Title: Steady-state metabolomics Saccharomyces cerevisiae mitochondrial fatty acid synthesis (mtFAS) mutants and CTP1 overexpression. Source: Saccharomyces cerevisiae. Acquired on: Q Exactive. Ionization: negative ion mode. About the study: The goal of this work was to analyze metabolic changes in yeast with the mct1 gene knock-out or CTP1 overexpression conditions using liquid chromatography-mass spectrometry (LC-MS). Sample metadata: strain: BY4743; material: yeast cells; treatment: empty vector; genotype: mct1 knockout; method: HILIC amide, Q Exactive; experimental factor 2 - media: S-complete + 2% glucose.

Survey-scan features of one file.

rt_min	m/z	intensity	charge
11.46	106.041	2.0e6	-
11.47	219.070	1.7e6	-
11.47	113.036	3.4e6	-
11.48	444.118	4.4e6	1
11.48	522.098	1.7e6	-
11.49	113.025	3.7e6	-
11.49	106.041	1.8e6	-
11.51	106.041	3.5e6	-
11.51	113.036	2.8e6	-
11.52	479.092	1.6e6	-
11.53	113.025	3.4e6	-
11.54	175.061	2.1e6	-
11.54	106.041	1.9e6	-
11.54	253.987	1.8e6	-
11.54	114.056	1.5e6	-
11.54	303.023	1.6e6	-
11.57	113.036	2.8e6	-
11.57	117.020	2.2e6	-
11.58	110.073	2.6e6	-
11.60	496.178	7.9e6	1
11.60	137.036	4.8e6	1
11.60	155.060	2.0e6	-
11.61	131.046	7.1e6	-
11.61	130.088	4.5e6	-
11.61	93.046	4.9e6	1
11.61	344.032	3.1e6	-
11.61	341.109	2.5e6	-
11.61	98.025	2.4e6	-
11.61	136.052	2.3e6	1
11.61	446.151	1.8e6	1
11.61	256.023	1.6e6	-
11.61	104.036	9.3e6	1
11.62	495.194	6.1e6	1
11.62	347.087	6.5e6	-
11.63	297.060	3.4e6	1
11.63	192.018	3.0e6	1
11.64	169.986	5.1e6	1
11.64	338.109	4.4e6	1
11.64	184.002	8.6e6	-
11.64	201.026	1.4e6	-
11.64	444.032	1.3e6	1
11.65	112.041	5.2e6	-
11.66	134.048	1.8e6	-
11.66	267.963	7.9e6	-
11.67	113.025	3.7e6	1
11.67	248.077	1.8e6	-
11.67	281.979	2.8e6	-
11.67	253.947	2.2e6	-
11.68	381.988	1.4e6	-
11.68	106.041	1.3e6	-
11.68	202.012	1.4e6	-
11.68	221.067	2.7e6	-
11.68	365.940	1.8e6	-
11.69	114.937	2.8e6	-
11.69	214.049	4.6e6	-
11.69	116.935	1.4e6	-
11.70	281.107	4.6e6	1
11.70	289.995	2.0e6	-
11.71	142.975	9.2e6	1
11.71	338.929	2.1e6	-
11.71	158.989	3.3e6	-
11.71	110.025	2.5e6	-
11.71	157.994	2.0e6	-
11.72	251.097	5.1e6	-
11.72	352.945	5.4e6	-
11.72	450.922	2.6e6	1
11.73	254.968	2.9e6	-
11.73	139.976	2.7e6	-
11.74	112.041	1.0e7	1
11.74	232.083	5.2e6	-
11.74	172.062	3.0e6	1
11.74	184.062	1.5e6	-
11.74	110.025	2.4e6	-
11.74	94.030	2.3e6	-
11.74	140.036	1.7e6	-
11.74	262.093	1.4e6	-
11.75	190.072	8.3e6	-
11.75	403.555	4.1e6	2
11.75	214.072	2.8e6	-
11.75	220.083	7.7e6	1
11.75	130.051	3.0e6	1
11.75	96.046	2.5e6	-
11.75	322.114	2.2e6	1
11.75	100.041	1.6e6	-
11.75	154.051	6.0e6	1
11.75	202.072	5.9e6	-
11.75	106.041	2.5e6	-
11.75	86.025	1.9e6	-
11.75	238.892	1.4e6	-
11.76	119.035	6.7e6	-
11.76	124.041	5.4e6	-
11.76	280.104	4.8e6	-
11.76	110.025	2.9e6	-
11.76	136.041	1.4e6	-
11.76	160.062	9.3e6	1
11.76	321.130	5.8e6	1
11.76	122.025	1.8e6	-
11.78	430.844	1.8e6	-
11.79	343.865	2.1e6	-
11.79	414.831	2.0e6	-
11.79	318.852	1.5e6	-
11.79	376.101	1.5e6	-
11.79	263.097	6.5e6	1
11.79	233.086	4.8e6	1
11.79	403.120	1.7e6	1
11.79	305.909	1.5e6	-
11.80	428.847	5.2e6	-
11.80	526.824	2.8e6	-
11.80	147.068	2.2e6	-
11.80	289.985	1.6e6	-
11.80	133.014	5.1e6	-
11.81	332.868	4.7e6	-
11.81	234.891	2.0e6	-
11.81	528.822	1.3e6	-
11.81	602.726	2.2e6	-
11.82	116.929	5.7e6	-
11.82	316.854	6.6e6	-
11.82	117.020	1.6e6	-
11.82	115.004	1.0e7	1
11.82	392.756	3.5e6	-
11.82	506.747	2.3e6	-
11.83	114.020	1.8e6	-
11.83	194.906	1.7e6	-
11.83	267.953	1.6e6	-
11.83	175.036	9.0e6	1
11.83	218.877	3.7e6	-
11.83	490.733	2.3e6	-
11.84	278.981	4.2e6	1
11.84	504.749	5.0e6	-
11.84	438.092	2.8e6	-
11.84	175.937	1.7e6	1
11.84	444.021	1.4e6	-
11.85	439.076	4.7e6	1
11.85	406.066	4.6e6	1
11.85	252.915	2.5e6	-
11.85	156.927	1.5e6	-
11.85	176.934	1.4e6	-
11.85	196.885	5.6e6	-
11.85	313.855	1.8e6	-
11.85	566.635	1.7e6	-
11.85	106.041	1.5e6	-
11.86	406.772	7.9e6	-
11.86	656.553	3.1e6	-
11.86	134.916	3.0e6	-
11.86	408.770	2.7e6	-
11.86	158.939	1.8e6	-
11.86	658.551	2.2e6	-
11.88	79.957	5.6e6	-
11.89	620.595	3.0e6	-
11.93	180.060	2.3e6	-
11.93	225.062	1.7e6	-
11.94	394.754	1.6e6	-
11.94	239.077	3.0e6	-
11.95	79.957	7.9e6	-
12.00	272.837	3.5e6	-
12.01	484.671	6.2e6	-
12.02	448.713	1.9e6	-
12.03	97.960	9.2e6	-
12.04	156.991	6.2e6	-
12.05	263.097	4.1e6	-
12.05	410.756	1.7e6	-
12.06	194.934	2.0e6	-
12.06	312.790	1.7e6	-
12.06	233.086	3.1e6	-
12.07	179.883	2.7e6	-
12.07	618.597	4.9e6	-
12.07	236.877	1.7e6	-
12.08	754.522	1.8e6	-
12.09	147.068	1.5e6	-
12.10	584.637	1.5e6	-
12.10	408.759	1.1e7	-
12.10	486.669	1.7e6	-
12.10	97.960	1.1e7	-
12.11	544.683	1.0e7	1
12.11	716.565	3.8e6	-
12.11	816.530	2.0e6	-
12.11	232.871	1.7e6	-
12.11	446.715	1.0e7	-
12.11	814.533	2.9e6	-
12.11	180.922	2.4e6	-
12.12	580.640	8.9e6	-
12.12	718.562	2.8e6	-
12.12	177.922	2.3e6	-
12.12	852.487	1.4e6	-
12.12	682.603	1.4e6	-
12.13	678.608	8.0e6	1
12.13	582.638	5.3e6	-
12.14	194.937	6.1e6	-
12.14	236.877	2.1e6	-
12.14	914.497	3.8e6	-
12.14	916.494	2.0e6	-
12.15	641.653	1.8e6	-
12.15	71.186	1.5e6	-
12.16	912.500	4.9e6	-
12.16	505.729	2.2e6	-
12.17	778.574	9.8e6	-
12.17	644.647	4.8e6	-
12.17	233.883	4.7e6	-
12.17	508.723	4.1e6	-
12.17	194.937	2.2e6	-
12.18	780.571	3.3e6	-
12.18	234.888	3.3e6	-
12.18	372.800	1.4e6	-
12.19	481.979	2.5e6	-
12.19	194.918	1.3e6	-
12.21	81.953	1.4e6	-
12.21	350.796	1.3e6	-
12.21	174.041	1.3e6	-
12.22	579.946	3.9e6	-
12.22	330.842	3.5e6	-
12.22	741.998	2.8e6	-
12.22	445.027	4.6e6	-
12.22	715.870	3.1e6	-
12.23	176.917	1.0e7	-
12.23	196.932	4.4e6	-
12.23	178.913	1.5e6	-
12.23	195.927	3.6e6	-
12.23	314.864	3.4e6	-
12.24	330.851	2.0e6	-
12.24	450.787	1.6e6	-
12.25	446.018	2.0e6	-
12.25	128.040	1.9e6	-
12.25	138.971	3.7e6	-
12.27	259.839	5.0e6	-
12.28	392.050	5.7e6	-
12.28	497.102	1.8e6	-
12.28	298.069	2.3e6	-
12.28	204.051	2.1e6	-
12.28	671.983	1.7e6	-
12.28	396.037	1.4e6	-
12.29	174.937	5.0e6	-
12.29	480.962	1.5e6	-
12.29	496.098	1.4e6	-
12.30	236.056	4.5e6	1
12.30	116.929	3.6e6	-
12.30	194.934	3.2e6	-
12.30	129.039	1.5e6	-
12.31	700.971	5.2e6	1
12.31	158.939	2.3e6	-
12.31	74.025	1.8e6	-
12.32	259.013	3.1e6	-
12.32	402.995	1.6e6	-
12.32	134.047	7.9e6	-
12.32	113.025	3.6e6	-
12.32	113.036	1.7e6	-
12.33	603.004	7.2e6	1
12.34	88.041	2.3e6	-
12.34	156.991	1.7e6	-
12.35	216.909	6.9e6	-
12.35	134.916	2.3e6	-
12.35	130.088	3.8e6	-
12.36	179.056	9.0e6	1
12.37	196.885	2.8e6	-
12.37	587.030	2.2e6	1
12.37	221.067	1.8e6	-
12.37	78.959	9.8e6	-
12.38	154.062	4.5e6	-
12.38	422.954	2.8e6	-
12.38	398.016	2.4e6	1
12.39	115.004	2.5e6	-
12.39	113.025	3.1e6	-
12.39	347.040	2.3e6	-
12.40	439.075	6.9e6	-
12.40	369.967	5.0e6	-
12.40	557.080	4.5e6	1
12.40	300.049	2.6e6	-
12.40	270.931	1.3e6	1
12.40	333.059	5.2e6	1
12.40	232.893	2.2e6	-
12.41	171.007	2.4e6	-
12.41	371.925	1.5e6	-
12.42	133.014	7.1e6	1
12.42	578.010	3.0e6	1
12.42	272.000	8.7e6	1
12.42	684.084	1.6e6	-
12.43	798.033	1.8e6	1
12.43	352.852	1.7e6	-
12.44	562.036	4.5e6	1
12.45	435.056	1.4e6	-
12.45	179.885	1.4e6	1
12.45	194.937	2.2e6	-
12.45	174.947	1.7e6	-
12.46	638.031	6.3e6	1
12.46	219.018	1.4e6	-
12.46	439.086	7.8e6	-
12.46	782.060	6.8e6	1
12.46	660.013	2.4e6	1
12.47	216.919	6.9e6	-
12.47	336.878	2.6e6	-
12.48	196.895	9.9e6	-
12.48	232.902	5.7e6	-
12.48	78.961	4.5e6	-
12.48	330.879	3.1e6	-
12.48	214.892	2.5e6	-
12.48	334.851	2.5e6	-
12.48	440.089	1.8e6	1
12.49	434.864	2.9e6	-
12.49	382.550	1.7e6	2
12.49	314.905	9.1e6	-
12.49	318.876	4.9e6	-
12.49	352.861	3.9e6	-
12.49	296.895	2.5e6	-
12.49	570.798	1.3e6	-
12.49	158.926	6.3e6	-
12.49	220.900	2.2e6	-
12.50	336.887	8.0e6	-
12.50	456.847	2.9e6	-
12.50	472.821	2.3e6	-
12.50	450.839	2.1e6	-
12.52	656.038	2.2e6	-
12.52	128.040	1.4e6	-
12.53	356.989	4.1e6	-
12.53	187.025	2.6e6	-
12.53	521.108	1.6e6	-
12.53	98.974	1.3e6	-
12.54	318.059	6.6e6	1
12.54	469.167	1.7e6	-
12.54	370.052	2.6e6	-
12.54	403.120	2.1e6	1
12.55	520.105	9.3e6	-
12.55	536.079	5.0e6	-
12.55	111.009	4.7e6	-
12.55	678.020	4.6e6	-
12.55	508.107	2.6e6	-
12.55	138.980	1.8e6	-
12.55	280.103	8.7e6	-
12.55	383.131	7.1e6	1
12.55	580.043	4.5e6	1
12.55	506.089	3.3e6	1
12.55	168.991	3.1e6	-
12.55	262.093	2.7e6	1
12.55	143.035	2.3e6	-
12.55	154.975	2.0e6	-
12.56	460.084	7.2e6	-
12.56	681.257	4.1e6	1
12.56	184.061	2.5e6	-
12.56	75.009	1.8e6	-
12.56	498.941	1.8e6	-
12.56	214.072	1.6e6	-
12.56	427.004	1.3e6	-
12.56	178.973	9.9e6	-
12.56	482.149	6.1e6	1
12.56	190.072	3.4e6	-
12.56	693.993	3.0e6	-
12.56	94.030	2.9e6	-
12.56	542.087	2.5e6	-
12.56	468.133	2.4e6	1
12.56	100.041	2.1e6	-
12.56	703.239	1.9e6	1
12.56	482.066	1.9e6	-
12.56	196.062	1.4e6	-
12.56	122.025	1.4e6	-
12.56	96.046	1.4e6	-
12.56	110.025	1.3e6	-
12.56	70.030	9.6e6	1
12.56	124.041	8.2e6	-
12.56	202.072	8.2e6	1
12.56	160.062	7.8e6	-
12.56	422.128	7.1e6	1
12.56	101.025	6.4e6	1
12.56	111.009	6.4e6	-
12.56	71.014	5.5e6	-
12.56	119.035	3.8e6	-
12.56	801.215	2.8e6	1
12.56	154.051	2.7e6	-
12.56	73.029	2.2e6	-
12.56	476.058	2.0e6	-
12.56	138.980	1.7e6	-
12.56	440.050	1.4e6	-
12.56	86.025	1.4e6	-
12.56	292.104	1.4e6	-
12.56	98.025	1.3e6	-
12.57	260.025	7.1e6	1
12.57	130.051	5.6e6	-
12.57	362.107	4.9e6	-
12.57	131.035	4.9e6	-
12.57	559.064	4.8e6	1
12.57	337.089	4.3e6	1
12.57	125.025	3.6e6	-
12.57	519.052	3.3e6	-
12.57	484.108	2.3e6	1
12.57	272.075	1.5e6	-
12.57	461.087	1.3e6	-
12.57	143.054	3.4e6	1
12.58	322.114	1.0e7	1
12.58	164.957	3.8e6	-
12.58	401.015	3.4e6	1
12.58	304.104	2.9e6	-
12.58	172.062	1.9e6	-
12.58	221.086	1.5e6	-
12.58	127.002	4.3e6	-
12.58	498.123	3.9e6	-
12.58	232.061	2.4e6	1
12.58	408.112	2.1e6	-
12.58	522.063	1.7e6	-
12.58	720.114	1.6e6	-
12.58	166.051	1.5e6	-
12.58	663.177	1.4e6	-
12.59	596.017	3.0e6	-
12.59	332.096	1.7e6	1
